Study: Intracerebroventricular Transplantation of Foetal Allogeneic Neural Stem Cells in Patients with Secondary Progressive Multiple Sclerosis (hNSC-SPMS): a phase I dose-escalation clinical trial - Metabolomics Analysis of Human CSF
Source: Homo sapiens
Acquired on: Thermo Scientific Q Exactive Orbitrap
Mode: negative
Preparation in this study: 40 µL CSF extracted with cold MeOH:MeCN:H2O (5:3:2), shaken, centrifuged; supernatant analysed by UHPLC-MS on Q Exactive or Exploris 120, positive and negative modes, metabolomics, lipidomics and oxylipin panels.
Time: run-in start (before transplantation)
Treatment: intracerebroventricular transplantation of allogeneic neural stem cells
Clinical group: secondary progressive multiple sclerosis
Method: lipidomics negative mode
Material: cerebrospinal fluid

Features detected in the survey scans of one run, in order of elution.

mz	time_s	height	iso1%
572.112	266	1.4e4	-
239.159	266	1.2e4	-
289.032	266	1.1e4	-
301.024	266	1.0e4	-
285.271	266	9.8e3	-
353.201	266	8.4e3	-
536.381	266	8.3e3	-
245.895	266	6.2e4	-
293.180	266	2.7e4	-
527.257	266	1.8e4	-
191.858	266	1.4e4	-
502.209	266	1.0e4	-
191.082	266	1.0e4	-
204.114	266	9.3e3	-
743.381	266	8.9e3	-
298.157	266	8.3e3	-
222.680	267	1.2e4	-
197.930	267	1.1e4	-
554.347	267	1.0e4	-
395.069	267	8.7e3	-
223.375	267	1.7e4	-
649.010	267	1.6e4	-
309.175	267	1.5e4	-
582.981	267	1.4e4	-
573.109	268	1.7e4	-
773.635	268	8.9e3	-
285.113	268	8.5e3	-
339.200	268	4.7e4	-
208.950	268	2.9e4	-
302.148	268	1.7e4	-
478.217	268	1.6e4	-
181.053	268	1.5e4	-
292.204	268	1.1e4	-
145.086	268	8.4e3	-
242.176	269	5.7e4	-
403.001	269	2.4e4	-
305.216	269	2.2e4	-
701.334	269	2.1e4	-
761.391	269	1.9e4	52
388.177	269	1.1e4	-
247.892	269	9.3e3	-
257.176	269	8.8e3	-
285.027	269	8.4e3	-
526.253	269	7.4e4	-
218.876	269	1.7e4	-
643.575	269	8.9e3	-
273.979	270	1.4e4	-
238.948	270	1.1e4	-
195.077	270	7.6e3	-
501.205	270	2.7e4	-
209.085	270	1.2e4	-
503.202	270	1.1e4	-
720.348	270	9.9e3	-
159.978	270	8.7e3	-
574.110	270	8.1e3	-
162.019	270	7.4e3	-
478.253	271	7.5e4	-
265.947	271	1.4e4	-
227.973	271	1.1e4	-
217.878	271	9.0e3	-
150.055	271	8.1e3	-
167.019	271	7.6e3	-
375.182	271	7.8e4	-
291.200	271	6.1e4	-
179.955	271	2.9e4	-
551.033	271	2.3e4	-
511.234	271	1.8e4	-
425.277	271	1.6e4	-
245.984	271	1.0e4	-
177.103	271	8.5e3	-
297.153	271	4.4e4	-
126.904	271	3.1e4	-
263.950	271	2.9e4	-
278.188	271	1.6e4	-
320.998	271	1.5e4	-
156.990	271	8.7e3	-
244.155	271	8.5e3	-
199.097	271	8.5e3	-
412.162	272	3.2e4	-
469.030	272	2.9e4	-
454.172	272	1.4e4	-
633.036	272	1.3e4	-
459.328	272	9.5e3	-
509.120	272	9.1e3	-
437.209	272	4.1e4	-
567.297	272	1.9e4	-
292.062	272	9.4e3	-
206.093	272	8.9e3	-
715.039	272	7.8e3	-
367.359	272	7.5e3	-
301.145	273	7.6e4	-
421.187	273	6.2e4	26
265.148	273	5.9e4	-
455.166	273	1.6e4	-
226.029	273	1.3e4	-
702.337	273	1.1e4	-
164.839	273	1.0e4	-
320.990	273	9.5e3	-
142.019	273	8.5e3	-
312.173	273	1.8e4	-
